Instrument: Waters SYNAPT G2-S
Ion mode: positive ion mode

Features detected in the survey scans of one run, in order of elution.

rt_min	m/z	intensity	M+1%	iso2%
10.37	354.895	4.5e2	-	-
10.37	164.107	3.8e2	-	-
10.37	352.811	3.7e2	-	-
10.37	750.780	2.7e2	-	-
10.37	153.068	2.5e2	-	-
10.45	111.092	9.4e2	-	-
10.45	274.171	5.3e2	-	-
10.45	103.076	5.1e2	-	-
10.45	614.811	3.5e2	-	-
10.45	192.138	3.3e2	-	-
10.45	489.193	3.2e2	-	-
10.45	556.770	2.9e2	-	-
10.45	488.779	2.7e2	-	-
10.45	420.795	2.2e2	-	-
10.51	182.058	7.4e2	-	-
10.51	320.863	6.0e2	-	-
10.51	337.235	5.4e2	-	-
10.51	373.220	4.5e2	-	-
10.51	421.146	4.4e2	-	-
10.51	204.124	3.3e2	-	-
10.51	265.140	3.2e2	-	-
10.51	269.208	3.0e2	-	-
10.51	165.049	2.6e2	-	-
10.57	313.163	4.1e2	-	-
10.57	303.105	3.8e2	-	-
10.57	327.251	3.6e2	-	-
10.57	178.159	3.0e2	-	-
10.57	195.122	2.3e2	-	-
10.65	355.279	4.9e2	-	-
10.65	174.103	4.9e2	-	-
10.65	178.123	4.1e2	-	-
10.65	229.068	4.1e2	-	-
10.65	194.130	3.7e2	-	-
10.65	493.225	3.2e2	-	-
10.65	401.141	2.8e2	-	-
10.71	245.100	1.1e3	-	-
10.71	530.848	6.5e2	-	-
10.71	175.098	3.3e2	-	-
10.71	817.662	3.0e2	-	-
10.71	231.252	2.7e2	-	-
10.71	122.072	2.5e2	-	-
10.71	834.748	2.3e2	-	-
10.79	553.379	2.2e3	80	-
10.79	449.198	4.0e2	-	-
10.79	151.124	3.9e2	-	-
10.79	141.984	3.6e2	-	-
10.79	153.114	3.3e2	-	-
10.79	231.098	2.5e2	-	-
10.79	191.030	2.3e2	-	-
10.79	274.098	2.0e2	-	-
10.84	285.132	5.9e2	-	-
10.84	255.121	5.2e2	-	-
10.84	150.128	5.0e2	-	-
10.84	273.132	4.2e2	-	-
10.84	277.104	3.8e2	-	-
10.84	279.192	3.2e2	-	-
10.84	262.114	2.7e2	-	-
10.84	391.157	2.4e2	-	-
10.84	164.082	2.3e2	-	-
10.84	271.116	2.3e2	-	-
10.92	109.077	8.9e2	-	-
10.92	233.079	8.6e2	-	-
10.92	193.132	4.5e2	-	-
10.92	301.145	3.9e2	-	-
10.92	184.112	3.5e2	-	-
10.92	845.695	3.5e2	-	-
10.92	352.810	3.3e2	-	-
10.92	422.881	2.9e2	-	-
10.92	642.823	2.3e2	-	-
10.92	219.114	1.7e2	-	-
10.98	213.146	1.1e3	-	-
10.98	114.092	4.2e2	-	-
10.98	818.770	4.0e2	-	-
10.98	400.217	3.1e2	-	-
10.98	557.094	2.8e2	-	-
10.98	179.118	2.7e2	-	-
10.98	255.059	2.2e2	-	-
11.04	582.400	2.4e3	58	-
11.04	375.214	1.3e3	-	-
11.04	370.868	5.9e2	-	-
11.04	770.847	3.9e2	-	-
11.04	359.204	3.8e2	-	-
11.04	161.107	3.5e2	-	-
11.04	388.849	2.8e2	-	-
11.12	361.147	1.3e3	-	-
11.12	136.087	5.7e2	-	-
11.12	293.173	4.2e2	-	-
11.12	427.207	3.6e2	-	-
11.12	338.109	3.1e2	-	-
11.12	214.113	2.1e2	-	-
11.18	171.100	1.4e3	-	-
11.18	201.074	1.2e3	-	-
11.18	135.003	6.1e2	-	-
11.18	163.123	4.8e2	-	-
11.18	438.855	4.7e2	-	-
11.18	207.125	3.2e2	-	-
11.18	108.949	1.7e2	-	-
11.25	261.131	1.1e3	-	-
11.25	190.911	4.7e2	-	-
11.25	666.826	4.3e2	-	-
